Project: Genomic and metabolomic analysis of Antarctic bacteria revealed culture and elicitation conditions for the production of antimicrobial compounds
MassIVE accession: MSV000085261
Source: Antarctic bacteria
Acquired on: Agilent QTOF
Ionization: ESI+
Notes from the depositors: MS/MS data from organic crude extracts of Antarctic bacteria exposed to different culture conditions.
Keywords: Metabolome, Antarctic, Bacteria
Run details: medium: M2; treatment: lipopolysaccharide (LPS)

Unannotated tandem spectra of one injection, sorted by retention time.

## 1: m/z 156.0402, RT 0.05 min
mz = [55.9338,57.9321,139.9039,141.9057,153.9037]
intensity = [841,176,1000,431,376]

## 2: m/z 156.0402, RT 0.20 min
mz = [53.9372,55.9336,56.9652,77.0340,139.9041,141.9107]
intensity = [222,663,697,275,1000,258]

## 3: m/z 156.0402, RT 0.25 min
mz = [53.9379,55.9314,56.9628,57.9325,60.9818,67.9333,75.0201,139.9033,141.9033]
intensity = [344,765,818,1000,644,178,703,712,496]

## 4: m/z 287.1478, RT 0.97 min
mz = [53.0319,54.0282,55.0361,77.0308,78.0260,80.0265,81.0366,82.0380,92.0457,93.0499,95.0512,103.0451,115.0422,123.0650,127.0422,132.0553,140.0365,141.0401,142.0491,154.0469,155.0499,168.0561,169.0599,171.0359,172.0810,181.0554,197.0481,205.0497,240.8692]
intensity = [80,1000,288,269,43,67,552,103,58,33,33,135,271,48,31,39,111,135,64,151,64,42,53,54,39,274,193,38,44]

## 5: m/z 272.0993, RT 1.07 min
mz = [51.9320,52.0243,53.0336,55.9271,65.0288,75.0129,77.0287,78.0223,84.9485,105.0439,115.0460,120.8731,121.0243,127.0394,128.0411,130.0465,139.0459,140.0340,141.0354,145.0604,146.0423,147.0752,151.0343,153.0415,154.0442,155.0537,164.0327,167.0367,180.0610,181.0510,181.8319,182.0557,185.0517,193.0549,195.0630,205.0482]
intensity = [393,298,263,132,213,299,760,373,374,191,413,193,453,70,292,134,83,1000,290,60,434,219,195,535,787,215,202,657,468,40,45,336,414,499,427,240]

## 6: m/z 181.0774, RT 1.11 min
mz = [50.0107,51.0174,54.0362,65.0166,65.0318,67.0318,68.0452,70.0574,70.9339,74.0064,75.0154,76.0303,77.0299,78.0340,86.0042,87.0134,88.0218,98.0050,98.9975,100.0063,101.0242,113.0270,115.0443,125.0261,126.0299,127.0374,138.0161,152.0272,153.0391]
intensity = [157,1000,114,79,85,84,70,54,96,190,503,40,826,122,99,31,162,82,62,45,137,69,80,57,230,63,50,81,40]

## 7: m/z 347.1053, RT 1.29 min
mz = [72.0795,77.0380,81.0415,84.9575,93.9597,103.0532,104.0553,120.9513,128.0456,130.0638,148.0208,156.0553,157.0859,167.0674,177.0949,185.0703,190.0852,236.0596]
intensity = [426,661,890,129,239,258,188,243,113,1000,77,304,526,129,486,148,345,270]

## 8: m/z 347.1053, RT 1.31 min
mz = [55.0399,56.9598,67.0527,68.0473,77.0378,81.0455,82.0507,94.0621,100.0165,103.0531,107.0581,117.0616,118.0527,128.0550,130.0637,131.0163,136.0372,145.0010,145.0768,152.0640,157.0477,157.0775,159.0892,166.0649,170.9335,171.9839,189.0612,196.1051,241.0837]
intensity = [176,89,318,299,1000,468,121,243,331,233,320,131,227,272,82,66,118,71,47,179,462,99,125,356,203,465,207,371,115]

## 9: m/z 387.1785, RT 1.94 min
mz = [51.0219,57.0318,77.0378,78.0403,79.0542,80.0596,91.0490,103.0531,105.0687,106.0695]
intensity = [39,31,361,35,403,40,31,228,1000,42]

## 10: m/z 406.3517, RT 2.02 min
mz = [55.0349,55.0474,56.0405,57.0630,58.0569,60.0376,68.0409,70.0574,71.0648,71.0773,82.0559,84.0717,86.0859,89.0456,100.0456,102.0793,118.0781,121.0167,130.0671,195.0651,215.0368,231.0362]
intensity = [134,76,103,861,140,48,58,1000,120,205,67,50,64,50,43,141,73,73,33,44,30,50]

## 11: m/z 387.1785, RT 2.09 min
mz = [65.0308,77.0303,78.0340,79.0455,80.0471,91.0440,103.0429,105.0580,106.0621]
intensity = [35,445,43,463,47,82,237,1000,70]

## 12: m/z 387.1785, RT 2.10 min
mz = [53.0449,66.0564,77.0519,78.0561,79.0682,80.0706,91.0707,93.0823,103.0707,104.0776,105.0885,106.0905,188.0661]
intensity = [32,34,785,40,703,56,146,33,267,58,1000,142,31]
